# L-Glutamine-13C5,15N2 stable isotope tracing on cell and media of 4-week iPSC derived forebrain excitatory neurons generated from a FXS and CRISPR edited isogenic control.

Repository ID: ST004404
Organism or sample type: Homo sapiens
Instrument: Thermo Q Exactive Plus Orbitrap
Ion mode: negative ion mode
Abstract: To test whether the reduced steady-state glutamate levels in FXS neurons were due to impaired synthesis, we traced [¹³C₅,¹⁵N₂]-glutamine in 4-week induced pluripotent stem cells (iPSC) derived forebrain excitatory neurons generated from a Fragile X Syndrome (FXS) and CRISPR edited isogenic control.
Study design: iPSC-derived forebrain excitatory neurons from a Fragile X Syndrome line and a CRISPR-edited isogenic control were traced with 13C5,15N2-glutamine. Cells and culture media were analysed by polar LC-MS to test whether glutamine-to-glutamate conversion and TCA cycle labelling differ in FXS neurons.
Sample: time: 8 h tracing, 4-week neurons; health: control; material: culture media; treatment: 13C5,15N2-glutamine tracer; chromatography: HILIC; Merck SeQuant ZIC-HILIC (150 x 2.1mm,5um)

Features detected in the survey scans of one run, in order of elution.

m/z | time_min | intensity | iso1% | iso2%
164.038 | 7.23 | 6.5e5 | - | -
163.839 | 7.23 | 2.9e5 | - | -
94.003 | 7.23 | 2.7e5 | - | -
332.916 | 7.23 | 2.5e5 | - | -
110.975 | 7.23 | 2.5e5 | - | -
311.912 | 7.23 | 1.9e5 | - | -
287.043 | 7.23 | 1.8e5 | - | -
109.003 | 7.23 | 1.6e5 | - | -
116.003 | 7.23 | 1.4e5 | - | -
406.903 | 7.23 | 1.4e5 | 14 | -
225.089 | 7.25 | 4.1e5 | - | -
219.052 | 7.25 | 2.3e5 | - | -
150.886 | 7.25 | 1.9e5 | - | -
107.037 | 7.25 | 1.8e5 | - | -
137.046 | 7.25 | 1.7e5 | - | -
220.101 | 7.28 | 1.0e6 | - | -
312.909 | 7.28 | 6.4e5 | 27 | 48
330.919 | 7.28 | 5.8e5 | - | -
169.097 | 7.28 | 2.8e5 | - | -
152.883 | 7.28 | 2.1e5 | - | -
329.923 | 7.28 | 1.6e5 | - | -
284.050 | 7.28 | 1.2e6 | - | -
371.137 | 7.28 | 2.8e5 | - | -
366.886 | 7.28 | 1.5e5 | - | -
207.068 | 7.30 | 7.6e5 | - | -
246.057 | 7.30 | 5.1e5 | 11 | -
258.921 | 7.30 | 5.0e5 | - | -
172.957 | 7.30 | 4.7e5 | - | -
276.932 | 7.30 | 3.8e5 | - | -
292.892 | 7.30 | 2.7e5 | - | -
287.912 | 7.30 | 2.3e5 | - | -
267.035 | 7.30 | 2.1e5 | - | -
346.891 | 7.30 | 2.0e5 | - | -
362.027 | 7.30 | 1.8e5 | - | -
418.113 | 7.30 | 1.8e5 | - | -
234.922 | 7.30 | 1.8e5 | - | -
257.925 | 7.30 | 1.7e5 | - | -
441.001 | 7.30 | 1.5e5 | 26 | -
336.899 | 7.30 | 2.6e5 | 34 | -
198.954 | 7.32 | 7.8e5 | - | -
96.921 | 7.32 | 3.9e5 | - | -
370.869 | 7.32 | 2.1e5 | 22 | 22
174.946 | 7.32 | 2.0e5 | - | -
197.957 | 7.32 | 2.0e5 | - | -
286.047 | 7.32 | 2.0e5 | - | -
154.947 | 7.32 | 1.6e5 | - | -
331.919 | 7.32 | 1.5e5 | - | -
215.010 | 7.32 | 1.5e5 | - | -
78.958 | 7.35 | 4.1e5 | - | -
144.869 | 7.35 | 2.8e5 | - | -
248.054 | 7.35 | 1.7e5 | - | -
112.984 | 7.37 | 8.2e5 | - | -
126.935 | 7.37 | 3.8e5 | - | -
310.903 | 7.37 | 3.6e5 | - | -
146.866 | 7.37 | 3.2e5 | - | -
364.890 | 7.37 | 3.0e5 | - | -
128.932 | 7.37 | 2.9e5 | - | -
252.942 | 7.37 | 2.2e5 | - | -
306.077 | 7.37 | 2.1e5 | 27 | -
206.072 | 7.37 | 1.9e5 | - | -
117.018 | 7.40 | 8.6e5 | - | -
176.056 | 7.40 | 6.8e5 | - | -
288.909 | 7.40 | 6.6e5 | - | -
247.041 | 7.40 | 3.0e5 | - | -
233.924 | 7.40 | 2.9e5 | - | -
88.003 | 7.40 | 2.7e5 | - | -
102.018 | 7.40 | 2.6e5 | - | -
268.801 | 7.40 | 1.9e5 | - | -
112.998 | 7.40 | 1.9e5 | - | -
268.902 | 7.40 | 1.5e5 | - | -
280.104 | 7.40 | 7.1e5 | 9 | -
377.086 | 7.40 | 3.1e5 | 19 | 43
318.010 | 7.40 | 2.2e5 | - | -
201.078 | 7.42 | 7.0e5 | - | -
191.019 | 7.42 | 6.6e5 | - | -
225.089 | 7.42 | 5.5e5 | 2 | -
87.007 | 7.42 | 5.5e5 | - | -
228.089 | 7.42 | 5.4e5 | - | -
213.089 | 7.42 | 5.3e5 | - | -
309.096 | 7.42 | 5.2e5 | 12 | 17
196.062 | 7.42 | 5.1e5 | - | -
160.061 | 7.42 | 5.1e5 | - | -
155.035 | 7.42 | 4.1e5 | - | -
116.034 | 7.42 | 4.1e5 | - | -
89.013 | 7.42 | 3.9e5 | - | -
243.100 | 7.42 | 3.8e5 | - | -
169.051 | 7.42 | 3.7e5 | - | -
156.056 | 7.42 | 3.7e5 | - | -
142.040 | 7.42 | 3.6e5 | - | -
105.018 | 7.42 | 3.6e5 | - | -
200.057 | 7.42 | 3.3e5 | - | -
158.035 | 7.42 | 3.3e5 | - | -
255.100 | 7.42 | 3.1e5 | - | -
108.038 | 7.42 | 3.1e5 | - | -
172.051 | 7.42 | 3.1e5 | - | -
239.105 | 7.42 | 3.0e5 | - | -
176.046 | 7.42 | 3.0e5 | - | -
104.024 | 7.42 | 2.9e5 | - | -
213.078 | 7.42 | 2.9e5 | - | -
107.037 | 7.42 | 2.9e5 | - | -
226.073 | 7.42 | 2.8e5 | - | -
229.084 | 7.42 | 2.8e5 | - | -
230.105 | 7.42 | 2.7e5 | - | -
240.089 | 7.42 | 2.6e5 | - | -
241.084 | 7.42 | 2.6e5 | - | -
232.084 | 7.42 | 2.6e5 | - | -
218.068 | 7.42 | 2.5e5 | - | -
244.084 | 7.42 | 2.5e5 | - | -
224.094 | 7.42 | 2.5e5 | - | -
230.068 | 7.42 | 2.4e5 | - | -
190.062 | 7.42 | 2.3e5 | - | -
149.035 | 7.42 | 2.2e5 | - | -
115.029 | 7.42 | 2.2e5 | - | -
153.030 | 7.42 | 2.2e5 | - | -
146.046 | 7.42 | 2.1e5 | - | -
201.089 | 7.42 | 2.1e5 | - | -
149.054 | 7.42 | 2.0e5 | - | -
251.105 | 7.42 | 2.0e5 | - | -
227.105 | 7.42 | 2.0e5 | - | -
269.116 | 7.42 | 1.9e5 | - | -
257.116 | 7.42 | 1.9e5 | - | -
209.066 | 7.42 | 1.9e5 | - | -
212.057 | 7.42 | 1.9e5 | - | -
219.088 | 7.42 | 1.9e5 | - | -
246.100 | 7.42 | 1.8e5 | - | -
217.072 | 7.42 | 1.8e5 | - | -
231.100 | 7.42 | 1.8e5 | - | -
227.069 | 7.42 | 1.7e5 | - | -
166.835 | 7.42 | 1.7e5 | - | -
253.085 | 7.42 | 1.6e5 | - | -
141.030 | 7.42 | 1.6e5 | - | -
253.121 | 7.42 | 1.5e5 | - | -
117.045 | 7.42 | 1.5e5 | - | -
259.095 | 7.42 | 1.5e5 | - | -
220.084 | 7.42 | 1.5e5 | - | -
294.112 | 7.42 | 1.4e5 | - | -
319.007 | 7.42 | 8.5e5 | 17 | 36
326.065 | 7.42 | 7.6e5 | 15 | 31
361.008 | 7.42 | 3.7e5 | 15 | -
239.077 | 7.42 | 1.5e5 | - | -
473.095 | 7.42 | 1.4e5 | - | -
275.054 | 7.44 | 9.4e5 | 10 | 42
158.081 | 7.44 | 3.2e5 | - | -
169.833 | 7.44 | 2.4e5 | - | -
219.034 | 7.44 | 1.7e5 | - | -
195.810 | 7.47 | 9.1e5 | - | -
132.867 | 7.47 | 4.0e5 | - | -
192.066 | 7.47 | 3.2e5 | - | -
129.055 | 7.47 | 3.1e5 | - | -
228.000 | 7.47 | 2.9e5 | - | -
368.125 | 7.47 | 2.7e5 | - | -
167.836 | 7.47 | 2.1e5 | - | -
143.070 | 7.47 | 1.8e5 | - | -
369.121 | 7.47 | 1.1e6 | 18 | -
199.805 | 7.49 | 5.6e5 | - | -
215.021 | 7.49 | 2.1e5 | - | -
293.011 | 7.54 | 4.4e5 | 4 | 42
257.819 | 7.54 | 1.8e5 | - | -
176.009 | 7.56 | 2.7e5 | - | -
94.003 | 7.61 | 2.9e5 | - | -
200.053 | 7.61 | 2.9e5 | - | -
76.003 | 7.61 | 2.2e5 | - | -
215.022 | 7.61 | 1.9e5 | - | -
115.014 | 7.61 | 1.8e5 | - | -
207.089 | 7.61 | 1.8e5 | - | -
259.091 | 7.63 | 5.1e5 | 6 | -
72.008 | 7.63 | 3.3e5 | - | -
212.053 | 7.63 | 1.8e5 | - | -
373.129 | 7.63 | 1.5e5 | - | -
122.063 | 7.66 | 4.3e5 | - | -
91.039 | 7.66 | 2.1e5 | - | -
375.154 | 7.66 | 1.5e5 | - | -
352.094 | 7.66 | 1.4e5 | - | -
306.101 | 7.66 | 6.3e5 | 17 | -
353.090 | 7.66 | 4.5e5 | 14 | -
427.127 | 7.66 | 1.8e5 | - | -
242.052 | 7.68 | 3.0e5 | - | -
305.104 | 7.68 | 2.1e5 | 22 | 50
271.103 | 7.71 | 4.2e5 | 5 | -
95.979 | 7.71 | 3.8e5 | - | -
130.050 | 7.71 | 2.9e5 | - | -
302.128 | 7.71 | 1.5e5 | - | -
152.045 | 7.73 | 2.4e5 | - | -
269.116 | 7.73 | 1.5e5 | - | -
266.116 | 7.73 | 1.5e5 | - | -
237.124 | 7.78 | 5.6e5 | - | -
463.094 | 7.78 | 2.0e5 | 19 | -
310.126 | 7.78 | 1.2e6 | 15 | -
283.114 | 7.78 | 7.1e5 | 10 | -
546.173 | 7.78 | 4.0e5 | - | -
282.034 | 7.78 | 2.1e5 | - | -
367.081 | 7.78 | 1.5e5 | - | -
220.101 | 7.80 | 1.1e6 | - | -
283.030 | 7.80 | 8.4e5 | 7 | -
361.008 | 7.80 | 3.4e5 | - | -
169.097 | 7.80 | 3.0e5 | - | -
282.066 | 7.80 | 2.9e5 | 10 | -
114.027 | 7.80 | 1.9e5 | - | -
387.166 | 7.82 | 7.8e5 | 14 | -
213.089 | 7.82 | 6.1e5 | - | -
183.067 | 7.82 | 5.4e5 | - | -
225.089 | 7.82 | 5.0e5 | - | -
196.062 | 7.82 | 4.6e5 | - | -
228.089 | 7.82 | 4.4e5 | - | -
199.073 | 7.82 | 3.2e5 | - | -
255.100 | 7.82 | 3.2e5 | - | -
135.019 | 7.82 | 2.9e5 | - | -
359.120 | 7.82 | 2.8e5 | - | -
232.084 | 7.82 | 2.6e5 | - | -
229.084 | 7.82 | 2.6e5 | - | -
217.073 | 7.82 | 2.2e5 | - | -
257.116 | 7.82 | 2.0e5 | - | -
269.116 | 7.82 | 1.9e5 | - | -
258.100 | 7.82 | 1.8e5 | - | -
267.100 | 7.82 | 1.8e5 | - | -
230.068 | 7.82 | 1.8e5 | - | -
252.100 | 7.82 | 1.8e5 | - | -
192.077 | 7.82 | 1.8e5 | - | -
266.116 | 7.82 | 1.7e5 | - | -
246.100 | 7.82 | 1.5e5 | - | -
334.126 | 7.82 | 1.4e5 | - | -
240.100 | 7.82 | 1.4e5 | - | -
401.076 | 7.82 | 1.4e5 | - | -
282.111 | 7.82 | 1.4e5 | - | -
243.100 | 7.83 | 2.4e5 | - | -
223.074 | 7.83 | 2.1e5 | - | -
175.062 | 7.85 | 1.2e6 | - | -
90.008 | 7.85 | 1.2e6 | - | -
189.078 | 7.85 | 1.1e6 | - | -
162.066 | 7.85 | 1.1e6 | - | -
108.019 | 7.85 | 1.0e6 | - | -
172.062 | 7.85 | 9.3e5 | - | -
198.078 | 7.85 | 8.6e5 | - | -
149.046 | 7.85 | 8.5e5 | - | -
187.062 | 7.85 | 8.4e5 | - | -
160.051 | 7.85 | 8.2e5 | - | -
144.056 | 7.85 | 8.1e5 | - | -
173.046 | 7.85 | 7.4e5 | - | -
146.035 | 7.85 | 7.2e5 | - | -
173.083 | 7.85 | 6.6e5 | - | -
216.089 | 7.85 | 6.4e5 | - | -
190.073 | 7.85 | 6.2e5 | - | -
119.024 | 7.85 | 6.2e5 | - | -
116.024 | 7.85 | 6.1e5 | - | -
184.062 | 7.85 | 5.6e5 | - | -
150.030 | 7.85 | 5.4e5 | - | -
152.046 | 7.85 | 5.3e5 | - | -
94.003 | 7.85 | 5.2e5 | - | -
214.073 | 7.85 | 5.0e5 | - | -
120.019 | 7.85 | 5.0e5 | - | -
210.078 | 7.85 | 4.9e5 | - | -
164.046 | 7.85 | 4.9e5 | - | -
185.083 | 7.85 | 4.9e5 | - | -
191.057 | 7.85 | 4.8e5 | - | -
135.055 | 7.85 | 4.7e5 | - | -
123.019 | 7.85 | 4.6e5 | - | -
117.020 | 7.85 | 4.6e5 | - | -
138.030 | 7.85 | 4.5e5 | - | -
166.061 | 7.85 | 4.5e5 | - | -
161.082 | 7.85 | 4.5e5 | - | -
178.061 | 7.85 | 4.5e5 | - | -
174.067 | 7.85 | 4.4e5 | - | -
160.081 | 7.85 | 4.0e5 | - | -
200.094 | 7.85 | 3.9e5 | - | -
165.077 | 7.85 | 3.7e5 | - | -
203.093 | 7.85 | 3.7e5 | - | -
212.094 | 7.85 | 3.7e5 | - | -
76.003 | 7.85 | 3.5e5 | - | -
205.073 | 7.85 | 3.5e5 | - | -
135.067 | 7.85 | 3.4e5 | - | -
89.036 | 7.85 | 3.4e5 | - | -
200.057 | 7.85 | 3.3e5 | - | -
211.073 | 7.85 | 3.3e5 | - | -
140.046 | 7.85 | 3.2e5 | - | -
191.093 | 7.85 | 3.0e5 | - | -
174.078 | 7.85 | 3.0e5 | - | -
151.062 | 7.85 | 3.0e5 | - | -
162.078 | 7.85 | 2.9e5 | - | -
158.071 | 7.85 | 2.9e5 | - | -
176.046 | 7.85 | 2.8e5 | - | -
199.062 | 7.85 | 2.7e5 | - | -
104.024 | 7.85 | 2.7e5 | - | -
78.958 | 7.85 | 2.7e5 | - | -
188.094 | 7.85 | 2.6e5 | - | -
185.046 | 7.85 | 2.6e5 | - | -
115.014 | 7.85 | 2.5e5 | - | -
182.047 | 7.85 | 2.4e5 | - | -
162.030 | 7.85 | 2.4e5 | - | -
137.046 | 7.85 | 2.3e5 | - | -
203.057 | 7.85 | 2.2e5 | - | -
176.082 | 7.85 | 2.1e5 | - | -
205.159 | 7.85 | 2.0e5 | - | -
218.104 | 7.85 | 2.0e5 | - | -
220.084 | 7.85 | 1.7e5 | - | -
302.101 | 7.85 | 1.7e5 | - | -
137.071 | 7.85 | 1.7e5 | - | -
141.066 | 7.85 | 1.6e5 | - | -
155.045 | 7.85 | 1.5e5 | - | -
108.032 | 7.85 | 1.4e5 | - | -
189.041 | 7.85 | 1.4e5 | - | -
106.048 | 7.85 | 1.4e5 | - | -
126.019 | 7.85 | 1.4e5 | - | -
256.096 | 7.85 | 9.2e5 | 9 | -
369.110 | 7.85 | 6.9e5 | 18 | -
242.080 | 7.85 | 6.2e5 | 5 | 30
548.173 | 7.85 | 3.7e5 | 26 | -
328.117 | 7.85 | 2.2e5 | - | -
385.116 | 7.85 | 1.7e5 | - | -
152.064 | 7.87 | 4.0e5 | - | -
83.013 | 7.87 | 3.5e5 | - | -
241.084 | 7.87 | 3.1e5 | - | -
92.046 | 7.87 | 1.4e5 | - | -
305.125 | 7.88 | 7.0e5 | - | -
85.028 | 7.90 | 9.6e5 | - | -
119.034 | 7.90 | 9.0e5 | - | -
121.028 | 7.90 | 7.1e5 | - | -
197.022 | 7.90 | 7.0e5 | - | -
165.019 | 7.90 | 6.9e5 | - | -
383.101 | 7.90 | 4.0e5 | 18 | -
445.083 | 7.90 | 3.2e5 | - | -
97.028 | 7.90 | 2.3e5 | - | -
170.996 | 7.90 | 1.9e5 | - | -
157.086 | 7.90 | 1.9e5 | - | -
226.048 | 7.90 | 1.8e5 | - | -
115.003 | 7.90 | 1.8e5 | - | -
297.153 | 7.90 | 1.6e5 | - | -
410.114 | 7.90 | 1.4e5 | - | -
143.034 | 7.92 | 8.9e5 | - | -
76.969 | 7.92 | 8.7e5 | - | -
409.176 | 7.92 | 7.8e5 | 10 | -
149.068 | 7.92 | 7.5e5 | - | -
154.076 | 7.92 | 7.0e5 | - | -
148.071 | 7.92 | 6.8e5 | - | -
125.023 | 7.92 | 5.7e5 | - | -
325.126 | 7.92 | 4.8e5 | 21 | -
144.066 | 7.92 | 3.8e5 | - | -
363.075 | 7.92 | 2.6e5 | - | -
96.976 | 7.92 | 2.5e5 | - | -
128.047 | 7.92 | 2.4e5 | - | -
164.071 | 7.92 | 2.2e5 | - | -
265.148 | 7.92 | 1.8e5 | - | -
174.016 | 7.92 | 1.7e5 | - | -
266.088 | 7.92 | 1.6e5 | - | -
331.141 | 7.92 | 3.5e5 | - | -
326.122 | 7.92 | 2.5e5 | - | -
554.159 | 7.92 | 1.8e5 | - | -
288.076 | 7.94 | 6.7e5 | 13 | -
314.126 | 7.94 | 5.5e5 | 8 | -
107.078 | 7.94 | 5.3e5 | - | -
131.045 | 7.94 | 4.3e5 | - | -
191.066 | 7.94 | 3.7e5 | - | -
555.155 | 7.94 | 3.7e5 | 21 | -
116.050 | 7.94 | 3.7e5 | - | -
132.046 | 7.94 | 3.2e5 | - | -
133.064 | 7.94 | 3.0e5 | - | -
340.122 | 7.94 | 2.6e5 | - | -
392.104 | 7.94 | 1.4e5 | - | -
305.153 | 7.94 | 1.4e5 | - | -
502.176 | 7.95 | 2.3e5 | 16 | -
108.011 | 7.97 | 1.0e6 | - | -
87.007 | 7.97 | 1.0e6 | - | -
147.055 | 7.97 | 9.0e5 | - | -
87.044 | 7.97 | 3.4e5 | - | -
133.045 | 7.97 | 2.2e5 | - | -
334.141 | 7.97 | 2.0e5 | - | -
399.096 | 7.97 | 1.5e5 | - | -
339.200 | 7.97 | 1.4e5 | - | -
346.056 | 7.99 | 1.2e6 | - | -
127.050 | 7.99 | 8.5e5 | - | -
132.042 | 7.99 | 5.2e5 | - | -
220.084 | 7.99 | 4.2e5 | - | -
87.039 | 7.99 | 3.6e5 | - | -
182.056 | 7.99 | 3.6e5 | - | -
152.083 | 7.99 | 3.5e5 | - | -
72.992 | 7.99 | 3.5e5 | - | -
195.067 | 7.99 | 3.3e5 | - | -
115.039 | 7.99 | 3.2e5 | - | -
92.013 | 7.99 | 3.1e5 | - | -
127.014 | 7.99 | 2.8e5 | - | -
170.072 | 7.99 | 2.6e5 | - | -
96.044 | 7.99 | 2.6e5 | - | -
126.002 | 7.99 | 2.5e5 | - | -
187.081 | 7.99 | 2.5e5 | - | -
129.030 | 7.99 | 2.3e5 | - | -
110.071 | 7.99 | 2.2e5 | - | -
188.082 | 7.99 | 2.1e5 | - | -
140.034 | 7.99 | 1.9e5 | - | -
107.060 | 7.99 | 1.9e5 | - | -
156.031 | 7.99 | 1.6e5 | - | -
152.078 | 8.01 | 5.5e5 | - | -
131.045 | 8.01 | 4.5e5 | - | -
164.057 | 8.01 | 3.3e5 | - | -
125.003 | 8.01 | 2.8e5 | - | -
181.051 | 8.01 | 2.7e5 | - | -
141.019 | 8.01 | 2.7e5 | - | -
223.083 | 8.01 | 1.8e5 | - | -
193.035 | 8.04 | 4.9e5 | - | -
106.048 | 8.04 | 3.8e5 | - | -
199.098 | 8.04 | 2.3e5 | - | -
381.085 | 8.04 | 1.9e5 | - | -
